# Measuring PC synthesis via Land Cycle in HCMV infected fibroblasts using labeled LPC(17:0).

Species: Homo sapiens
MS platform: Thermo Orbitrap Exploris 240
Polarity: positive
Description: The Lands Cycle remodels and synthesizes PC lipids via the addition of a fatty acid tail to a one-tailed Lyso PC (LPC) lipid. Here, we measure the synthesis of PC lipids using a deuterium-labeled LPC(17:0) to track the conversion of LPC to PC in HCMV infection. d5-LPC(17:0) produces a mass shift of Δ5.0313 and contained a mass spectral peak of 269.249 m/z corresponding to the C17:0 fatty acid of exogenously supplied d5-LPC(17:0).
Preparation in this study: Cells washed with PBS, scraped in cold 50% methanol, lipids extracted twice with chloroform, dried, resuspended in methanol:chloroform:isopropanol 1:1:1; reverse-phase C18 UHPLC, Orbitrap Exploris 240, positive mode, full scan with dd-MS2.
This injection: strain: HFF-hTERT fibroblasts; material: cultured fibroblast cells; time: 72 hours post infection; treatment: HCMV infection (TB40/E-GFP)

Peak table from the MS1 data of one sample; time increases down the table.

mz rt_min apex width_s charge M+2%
631.6133 9.17 7.3e4 4 - -
870.6935 9.18 3.0e5 20 - -
748.5270 9.18 8.5e4 5 - -
631.5660 9.18 7.8e4 9 - -
906.2580 9.20 7.3e5 3 1 71
620.6338 9.20 6.3e5 4 1 10
844.6783 9.20 1.8e5 20 - -
721.7543 9.20 9.6e4 3 - -
754.5741 9.20 9.4e4 12 - -
642.6157 9.20 7.6e4 3 - -
660.6264 9.21 3.4e5 4 1 -
617.5477 9.21 3.2e5 5 1 -
577.5553 9.21 2.7e5 5 1 -
595.5661 9.21 2.6e5 4 1 -
739.7648 9.21 2.1e5 4 1 -
696.6862 9.21 1.5e5 5 1 -
724.5271 9.22 1.8e5 6 1 -
946.6861 9.22 1.8e5 5 1 -
654.6030 9.22 1.4e5 7 1 -
659.5582 9.22 1.1e5 7 1 -
679.5844 9.22 8.9e4 9 - -
968.6679 9.22 8.6e4 7 1 -
339.2893 9.22 8.0e4 6 - -
738.6966 9.22 7.1e4 6 1 -
830.6629 9.24 3.3e5 6 1 17
852.6444 9.24 1.3e5 5 1 -
619.5655 9.24 7.5e4 7 - -
664.6600 9.26 9.5e5 4 1 10
686.6417 9.26 2.3e5 4 1 -
765.7802 9.26 1.2e5 4 1 -
646.6496 9.26 8.9e4 3 - -
769.6736 9.26 6.8e4 16 - -
871.6968 9.28 1.9e5 20 1 -
776.7640 9.28 1.9e5 4 - -
875.7249 9.28 1.7e5 19 1 38
750.5426 9.28 1.6e5 6 1 -
740.6135 9.28 1.3e5 4 - -
852.6827 9.28 1.3e5 20 1 -
832.7347 9.28 1.2e5 12 - -
828.6835 9.28 1.1e5 25 1 -
972.7015 9.28 1.1e5 7 1 -
675.6448 9.28 1.1e5 3 - -
791.7756 9.28 1.1e5 4 1 -
795.7703 9.28 9.7e4 3 - -
934.6855 9.28 8.0e4 5 - -
777.7602 9.29 7.4e5 4 1 -
676.6401 9.29 5.8e5 4 1 -
737.7489 9.29 4.4e5 4 1 -
688.5999 9.29 2.9e5 4 1 -
614.6231 9.29 2.7e5 5 1 -
709.7175 9.29 1.8e5 4 1 -
694.6815 9.29 1.7e5 4 1 -
910.6858 9.29 1.4e5 7 1 -
763.7452 9.29 1.2e5 3 - -
749.7484 9.29 1.1e5 4 - -
716.6325 9.29 1.1e5 3 - -
690.6555 9.29 9.3e4 3 - -
723.7333 9.29 9.0e4 3 - -
694.6512 9.29 8.5e4 4 - -
697.6270 9.29 8.5e4 3 - -
932.6677 9.29 6.8e4 4 - -
679.4303 9.31 2.9e5 4 1 -
702.5429 9.31 1.6e5 6 1 -
730.5737 9.31 1.2e5 10 - -
612.5922 9.31 6.8e4 7 - -
831.7323 9.32 1.9e5 14 - -
780.5503 9.32 1.7e5 5 1 -
481.4250 9.33 8.9e5 5 1 -
605.5478 9.33 8.7e5 4 1 -
658.6493 9.33 7.3e5 5 1 14
676.6595 9.33 7.2e5 5 1 15
583.5659 9.33 6.1e5 4 1 -
698.6416 9.33 3.8e5 4 1 -
684.6858 9.33 3.3e5 4 1 -
691.5268 9.33 3.0e5 5 1 -
777.7798 9.33 2.2e5 4 1 -
752.6754 9.33 2.1e5 6 1 -
327.2893 9.33 1.5e5 4 - -
692.6181 9.33 9.2e4 5 - -
313.2736 9.33 7.3e4 5 - -
712.6445 9.35 7.9e5 7 1 -
565.5553 9.35 7.3e5 4 1 -
697.6078 9.35 2.1e5 5 - -
653.5710 9.35 1.3e5 5 - -
743.5402 9.35 8.8e4 6 - -
768.6706 9.35 7.0e4 15 - -
509.4563 9.36 8.5e5 6 1 -
878.6988 9.36 1.1e5 21 1 -
1300.1230 9.37 3.3e5 3 1 38
843.7302 9.37 2.6e5 11 1 -
691.5639 9.37 2.1e5 4 1 -
984.7019 9.37 1.1e5 5 - -
822.6717 9.37 7.0e4 22 - -
812.6965 9.37 7.0e4 4 - -
715.5453 9.39 6.3e5 4 1 -
698.6647 9.39 4.6e5 5 1 -
770.7024 9.39 3.9e5 5 1 -
724.6808 9.39 3.6e5 4 1 -
669.6135 9.39 3.1e5 5 - -
686.6091 9.39 2.9e5 5 1 -
625.5762 9.39 2.9e5 5 - -
1267.1722 9.39 2.8e5 3 1 -
705.5165 9.39 2.4e5 4 1 -
783.5322 9.39 2.4e5 3 1 -
732.5355 9.39 2.3e5 4 1 -
1037.8337 9.39 1.9e5 3 1 -
656.6182 9.39 1.9e5 5 1 -
784.7176 9.39 1.7e5 4 1 -
858.6935 9.39 1.5e5 16 - -
709.5283 9.39 1.5e5 3 - -
762.5422 9.39 1.4e5 7 1 -
1044.8187 9.39 1.2e5 4 - -
814.7106 9.39 1.2e5 3 - -
620.5608 9.39 1.2e5 4 - -
768.5891 9.39 9.3e4 6 - -
897.7118 9.39 7.8e4 13 - -
794.6860 9.39 7.5e4 12 - -
1005.7348 9.39 7.0e4 4 - -
859.6966 9.40 1.5e5 15 - -
884.7090 9.40 1.2e5 20 - -
769.7063 9.40 9.6e4 3 - -
601.4860 9.40 8.9e4 7 - -
896.7091 9.40 8.1e4 21 - -
816.6834 9.40 7.4e4 18 1 -
949.7052 9.40 6.9e4 8 - -
738.5428 9.41 2.4e5 7 1 -
960.7014 9.41 2.3e5 5 1 -
735.7696 9.41 9.6e4 4 - -
842.6988 9.41 7.6e4 17 - -
982.6834 9.41 6.9e4 7 - -
634.6494 9.43 7.2e5 5 1 11
846.2911 9.43 4.0e5 4 1 56
863.7250 9.43 1.6e5 18 1 -
656.6313 9.43 9.8e4 3 - -
928.7583 9.43 9.4e4 12 1 -
779.7758 9.43 9.0e4 3 - -
674.6415 9.44 4.6e5 3 1 -
753.7800 9.44 2.0e5 3 1 -
591.5711 9.44 8.9e4 6 - -
678.6553 9.44 7.7e4 3 - -
631.5634 9.46 1.1e5 6 1 -
696.6859 9.46 7.7e4 4 - -
609.5818 9.47 7.2e4 5 - -
668.6184 9.47 7.2e4 7 - -
726.5432 9.48 9.2e4 6 1 -
889.7404 9.48 8.1e4 21 1 -
948.7018 9.48 8.0e4 11 - -
986.7173 9.48 7.5e4 5 1 -
1032.8192 9.48 7.2e4 6 1 -
660.6651 9.48 7.2e4 3 1 -
764.5585 9.48 6.8e4 6 - -
702.5430 9.50 1.5e5 7 1 -
924.7014 9.50 1.4e5 6 1 -
696.6134 9.50 1.3e5 8 1 -
791.7761 9.50 1.2e5 3 - -
678.6755 9.50 1.1e5 4 1 -
885.7123 9.50 7.8e4 20 - -
946.6838 9.50 7.6e4 5 - -
686.6418 9.51 7.5e5 4 1 11
765.7800 9.51 3.6e5 5 1 13
690.6559 9.51 8.0e4 3 - -
980.2769 9.52 5.5e5 4 1 70
690.6754 9.55 9.2e4 4 - -
672.6652 9.55 7.5e4 3 - -
579.5710 9.56 1.6e5 3 1 -
703.5844 9.58 6.9e5 6 1 12
768.7068 9.58 3.6e5 6 1 15
509.4563 9.58 2.2e5 7 1 -
619.5634 9.58 1.7e5 4 1 -
597.5816 9.58 1.4e5 3 1 -
719.5580 9.58 9.9e4 5 1 -
780.7069 9.58 8.5e4 12 1 -
537.4878 9.59 1.4e5 5 1 -
854.6989 9.59 8.4e4 25 - -
740.7124 9.61 7.7e4 4 1 -
974.7174 9.62 1.4e5 6 1 -
724.5271 9.63 1.3e5 6 1 -
831.7031 9.65 7.9e4 21 - -
699.5959 9.65 7.2e4 4 - -
666.6757 9.66 6.7e5 4 1 15
688.6572 9.66 1.6e5 4 1 -
648.6653 9.66 1.3e5 4 1 -
767.7956 9.66 9.1e4 3 1 -
872.7094 9.67 1.8e5 20 1 -
750.5426 9.67 9.4e4 6 1 -
904.7588 9.67 8.0e4 21 1 -
740.5589 9.69 7.1e4 5 - -
1000.7328 9.69 6.9e4 5 1 -
716.5587 9.70 1.1e5 7 1 -
938.7170 9.70 8.6e4 7 1 -
660.6652 9.73 3.7e5 4 1 -
700.6574 9.73 1.7e5 4 1 -
779.7957 9.73 9.8e4 4 - -
678.6755 9.74 3.5e5 4 1 10
898.7249 9.76 1.2e5 21 1 -
830.6989 9.76 1.2e5 26 - -
877.7409 9.76 8.2e4 21 1 39
920.3100 9.77 2.0e5 4 1 71
762.5425 9.77 8.3e4 7 1 -
722.5116 9.78 7.2e4 6 1 -
633.5789 9.81 9.5e4 4 - -
593.5867 9.81 8.6e4 3 - -
611.5971 9.81 7.5e4 3 - -
768.7069 9.83 6.5e5 6 1 11
740.6758 9.83 5.1e5 5 1 12
509.4564 9.83 4.2e5 6 1 -
738.5426 9.83 1.9e5 5 1 -
719.5581 9.83 1.9e5 6 1 -
988.7333 9.83 1.2e5 6 1 -
725.6391 9.83 1.0e5 5 1 -
628.6023 9.83 7.6e4 4 - -
771.5716 9.83 6.9e4 4 - -
1054.2957 9.84 6.0e5 4 1 80
537.4877 9.84 2.5e5 5 1 -
635.5969 9.84 2.0e5 4 1 -
675.5891 9.84 1.9e5 4 1 -
670.6336 9.84 1.4e5 4 1 -
754.7275 9.84 1.4e5 5 1 -
780.7068 9.84 1.1e5 6 1 -
856.7155 9.85 8.6e4 31 1 -
680.6912 9.88 1.1e5 4 1 -
724.7173 9.88 6.9e4 5 - -
976.7335 9.88 6.7e4 10 1 -
451.4874 9.89 9.8e4 4 - -
702.5430 9.91 1.2e5 7 1 -
952.7330 9.91 1.2e5 7 1 -
891.7563 9.95 7.7e4 20 - -
748.5270 9.98 1.9e5 5 1 -
1026.7490 9.98 1.3e5 5 1 -
724.6445 9.98 8.6e4 10 - -
736.5275 9.99 9.5e4 7 1 -
886.7248 9.99 8.8e4 21 - -
724.5272 10.03 4.5e5 5 1 9
1002.7487 10.03 2.4e5 7 1 -
1024.7305 10.03 1.1e5 5 1 -
980.7670 10.03 1.1e5 5 1 -
774.5423 10.04 9.2e4 7 - -
1404.9902 10.04 7.0e4 13 1 64
679.6018 10.06 1.6e5 5 1 -
750.5425 10.09 2.8e5 7 1 -
1028.7644 10.09 1.6e5 6 1 18
1006.7823 10.09 9.2e4 6 1 -
1050.7461 10.09 7.6e4 7 1 -
995.3297 10.10 1.1e5 3 1 54
994.3288 10.10 1.0e5 4 - -
766.7062 10.10 9.5e4 6 1 -
689.5309 10.10 7.4e4 7 - -
810.7537 10.11 8.9e5 5 1 15
731.6155 10.11 3.5e5 5 1 13
728.6668 10.11 2.0e5 6 - -
796.7382 10.11 1.8e5 5 1 -
966.7485 10.11 1.1e5 7 1 -
383.3309 10.13 1.2e5 5 - -
632.5376 10.13 8.6e4 4 - -
1128.3147 10.14 5.1e5 4 1 104
688.5272 10.14 1.2e5 7 - -
604.6025 10.14 7.1e4 4 - -
1431.0057 10.15 7.4e4 11 1 50
762.5425 10.17 2.6e5 6 1 -
1040.7648 10.17 1.8e5 6 1 -
420.2189 10.17 6.8e4 29 - -
1018.7819 10.18 9.4e4 6 1 -
630.6181 10.20 3.0e5 5 1 -
738.5428 10.22 5.1e5 6 1 9
1016.7643 10.22 2.7e5 6 1 -
1419.0061 10.22 1.9e5 12 1 57
1423.9618 10.22 1.2e5 10 1 54
994.7825 10.22 1.1e5 7 1 -
1038.7463 10.24 1.3e5 4 1 -
1445.9432 10.24 7.0e4 6 1 38
1042.7798 10.28 8.9e4 8 1 -
731.6155 10.29 6.9e5 4 1 14
768.7067 10.29 3.2e5 5 1 -
1004.7654 10.29 1.5e5 5 1 -
537.4877 10.29 1.5e5 5 1 -
764.5582 10.29 1.2e5 7 1 -
747.5894 10.29 1.0e5 4 1 -
808.7380 10.29 9.3e4 6 1 -
698.6647 10.29 8.2e4 5 1 -
753.6696 10.29 8.0e4 3 - -
782.7583 10.29 7.6e4 4 1 -
900.7406 10.29 7.2e4 19 - -
702.5428 10.30 4.3e5 5 1 -
796.7381 10.30 4.1e5 5 1 16
980.7641 10.30 2.3e5 6 1 18
663.6279 10.30 7.9e4 3 - -
752.7483 10.30 7.0e4 4 - -
1445.0211 10.32 1.4e5 13 1 -
1449.9767 10.32 9.4e4 12 1 -
1002.7462 10.32 8.6e4 6 1 -
728.5588 10.37 9.6e4 7 1 -
618.6180 10.37 7.2e4 5 - -
1433.0216 10.39 3.4e5 11 1 38
776.5582 10.39 7.7e4 5 1 -
1437.9770 10.40 2.0e5 9 1 51
1069.3489 10.40 7.1e4 3 - -
479.5186 10.41 1.3e5 4 - -
501.5006 10.41 8.3e4 4 - -
1459.9588 10.41 8.3e4 11 1 -
752.5580 10.43 2.2e5 7 1 -
1030.7802 10.43 1.9e5 6 1 -
724.5271 10.43 1.4e5 4 1 -
1008.7983 10.43 8.1e4 6 1 -
1202.3337 10.44 5.1e5 4 1 101
1052.7620 10.44 7.1e4 7 1 -
1471.0368 10.46 1.0e5 14 1 -
1018.7803 10.47 1.0e5 7 1 -
740.5584 10.48 1.8e5 6 1 -
750.5425 10.48 1.0e5 5 1 -
655.5657 10.48 8.8e4 5 1 -
1056.7962 10.48 6.9e4 6 1 -
812.6543 10.50 3.4e5 4 1 14
896.7479 10.50 2.4e5 5 1 25
795.6276 10.50 1.4e5 4 1 -
817.6095 10.50 7.9e4 4 1 -
1422.0252 10.50 7.8e4 12 1 -
994.7798 10.51 1.7e5 6 1 -
1459.0366 10.51 1.4e5 14 1 -
1463.9928 10.51 1.1e5 11 1 -
1016.7618 10.51 7.6e4 5 1 -
716.5584 10.52 2.1e5 6 1 -
1447.0371 10.57 4.2e5 12 1 43
681.5811 10.57 1.0e5 5 - -
1473.9745 10.57 9.7e4 12 1 79
762.5425 10.58 8.6e4 6 1 -
914.7791 10.58 7.3e4 19 - -
1451.9926 10.59 2.3e5 12 1 59
764.6754 10.59 7.3e4 10 1 -
632.6338 10.61 1.1e5 4 1 -
665.5244 10.61 1.1e5 4 1 -
1430.0108 10.61 8.4e4 12 1 -
660.5690 10.62 3.2e5 4 1 29
738.5427 10.62 1.8e5 6 1 -
744.6628 10.62 1.6e5 4 1 27
1044.7956 10.62 1.1e5 6 1 -
840.7909 10.62 7.9e4 4 - -
1436.0411 10.65 1.3e5 10 1 35
1485.0515 10.65 9.2e4 12 1 -
1439.9921 10.65 8.5e4 10 - -
754.5738 10.67 8.4e4 10 - -
752.6754 10.67 8.0e4 10 1 -
1435.0364 10.69 1.6e5 11 - -
1473.0525 10.69 1.4e5 11 1 -
1032.7957 10.69 1.1e5 5 1 -
1440.9962 10.69 9.9e4 12 1 -
1478.0084 10.69 9.5e4 9 1 -
730.5739 10.70 1.3e5 6 1 -
702.5429 10.70 1.3e5 6 1 -
1008.7955 10.70 1.3e5 6 1 -
1276.3535 10.73 4.1e5 5 1 -
836.7688 10.74 7.0e4 10 - -
838.7846 10.76 8.0e5 5 1 14
759.6463 10.76 2.9e5 5 1 14
1461.0525 10.76 2.6e5 13 1 48
824.7692 10.76 1.8e5 7 1 29
1466.0084 10.76 1.8e5 12 1 46
1487.9903 10.77 9.1e4 10 1 -
1064.3014 10.81 8.6e4 3 1 -
1455.0118 10.83 8.4e4 10 1 -
778.6911 10.85 1.1e5 10 - -
1450.0570 10.87 1.6e5 11 1 -
862.7847 10.87 8.5e4 11 1 -
766.6911 10.89 2.0e5 7 1 -
716.5588 10.89 7.6e4 7 1 -
892.7375 10.91 3.5e5 5 1 17
976.8317 10.91 2.1e5 5 1 -
850.7846 10.91 1.6e5 7 1 -
1480.0238 10.91 8.3e4 16 - -
897.6928 10.91 7.2e4 5 1 -
1475.0680 10.94 1.6e5 12 1 36
888.8006 10.95 8.5e4 28 - -
1481.0273 10.96 7.7e4 12 - -
1438.0563 10.96 7.1e4 10 1 -
816.7062 10.96 7.1e4 11 1 -
804.7069 10.99 1.1e5 16 1 -
1350.3722 11.00 3.2e5 5 - -
1464.0713 11.00 7.3e4 12 1 44
1351.3729 11.02 4.4e5 4 1 77
792.7067 11.03 2.9e5 12 1 -
876.8003 11.06 2.2e5 11 1 -
797.6621 11.09 9.0e4 10 - -
785.6621 11.11 8.7e4 9 1 -
1452.0725 11.11 7.6e4 12 1 -
780.7067 11.13 3.4e5 8 1 -
864.8002 11.13 2.2e5 7 1 -
830.7221 11.17 1.5e5 9 1 -
823.6778 11.17 8.1e4 13 - -
915.6822 11.18 1.3e5 6 1 -
899.7084 11.20 6.1e5 6 1 16
964.8307 11.20 2.5e5 8 1 26
902.8159 11.20 2.2e5 30 - -
819.7258 11.20 1.9e5 15 - -
936.7999 11.20 1.6e5 5 1 -
921.7640 11.20 9.4e4 4 - -
783.7257 11.21 3.1e5 7 1 -
866.8160 11.21 3.0e5 6 1 17
787.6779 11.21 1.4e5 6 1 -
806.7222 11.24 5.6e5 10 1 19
818.7223 11.24 3.3e5 15 - -
936.7788 11.24 1.9e5 4 1 -
